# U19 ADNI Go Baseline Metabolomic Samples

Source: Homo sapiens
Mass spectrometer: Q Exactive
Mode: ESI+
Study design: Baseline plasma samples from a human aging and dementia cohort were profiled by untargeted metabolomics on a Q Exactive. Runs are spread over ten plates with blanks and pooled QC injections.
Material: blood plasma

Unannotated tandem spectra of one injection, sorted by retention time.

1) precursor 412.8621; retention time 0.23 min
301.1411:95, 218.9198:72, 216.9225:57, 181.0084:93, 180.0057:69, 177.0609:281, 177.0244:329, 169.9856:141, 144.9874:103, 120.0032:474, 96.9223:56, 82.9454:457, 80.9483:999, 62.9825:103

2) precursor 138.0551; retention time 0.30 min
138.0548:999, 128.9507:185, 121.0398:138, 121.0121:43, 113.9639:32, 111.9684:127, 111.0555:43, 110.0602:42, 88.9528:36, 80.9483:983, 74.0970:155, 73.0291:35, 70.9424:41, 55.9351:68

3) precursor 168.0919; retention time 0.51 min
132.0524:36, 122.0875:162, 121.0841:999, 120.0808:344, 104.0578:40

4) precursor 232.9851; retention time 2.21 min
232.9851:999, 225.8305:51, 198.0252:47, 164.9201:130, 155.9495:44, 154.0317:69, 153.0907:74, 153.0285:927, 127.0895:45, 125.9358:129, 125.0966:46, 119.0845:44, 113.9636:62, 102.9316:44

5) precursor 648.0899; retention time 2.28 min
497.2445:94, 469.9542:73, 446.6744:79, 438.0937:292, 250.0116:72, 247.7567:66, 233.9882:93, 232.9850:999, 157.1382:83, 153.0286:187, 140.9788:66, 122.0310:68, 120.0853:76, 66.0391:82

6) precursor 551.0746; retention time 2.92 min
300.0172:29, 299.0262:122, 298.0227:999, 202.9944:25, 201.9906:467, 71.9826:39

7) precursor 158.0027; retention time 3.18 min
146.9610:134, 135.9450:147, 131.9742:176, 128.9507:361, 125.0025:963, 113.9638:333, 107.9508:97, 106.9921:999, 97.0079:487, 90.9770:404, 90.9480:96, 78.9975:206, 72.0814:134, 55.9351:220

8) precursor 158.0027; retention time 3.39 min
146.9611:87, 135.9453:166, 131.9742:129, 128.9507:297, 125.0025:999, 113.9638:268, 107.9506:99, 106.9922:974, 98.0967:103, 97.0079:503, 90.9770:576, 78.9975:167, 72.0814:193, 55.9352:153

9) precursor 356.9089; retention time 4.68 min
331.2959:68, 288.9222:220, 260.0333:51, 256.1843:50, 228.0816:51, 220.9342:593, 104.1062:44, 100.9457:49, 96.9220:72, 90.9770:999, 82.9455:65, 80.9484:95, 67.0548:44, 61.9612:40

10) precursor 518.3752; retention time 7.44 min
474.3219:87, 473.3165:99, 417.2545:226, 362.1962:227, 361.1920:999, 356.9892:67, 309.8574:70, 306.1339:81, 305.1286:319, 249.0668:130, 239.9446:75, 218.0634:76, 177.0544:599, 57.0706:158

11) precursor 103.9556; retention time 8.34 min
100.0247:85, 86.0606:109, 80.0350:74, 64.9280:116, 64.0165:153, 62.9297:954, 60.9584:106, 60.9329:51, 60.0564:188, 59.0611:143, 58.0658:999, 53.0327:48

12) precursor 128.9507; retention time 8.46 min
113.9638:740, 111.9685:53, 96.0096:100, 87.0044:999, 86.0068:64, 77.9992:92

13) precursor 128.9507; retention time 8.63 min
113.9638:802, 111.9685:56, 97.0079:44, 96.0097:114, 87.0045:999, 86.0068:75, 84.0812:22, 77.9993:83

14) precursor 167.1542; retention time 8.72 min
167.1540:130, 146.0297:48, 143.9966:55, 128.0192:28, 126.9719:26, 125.9862:52, 120.9809:65, 102.9705:188, 84.9601:999
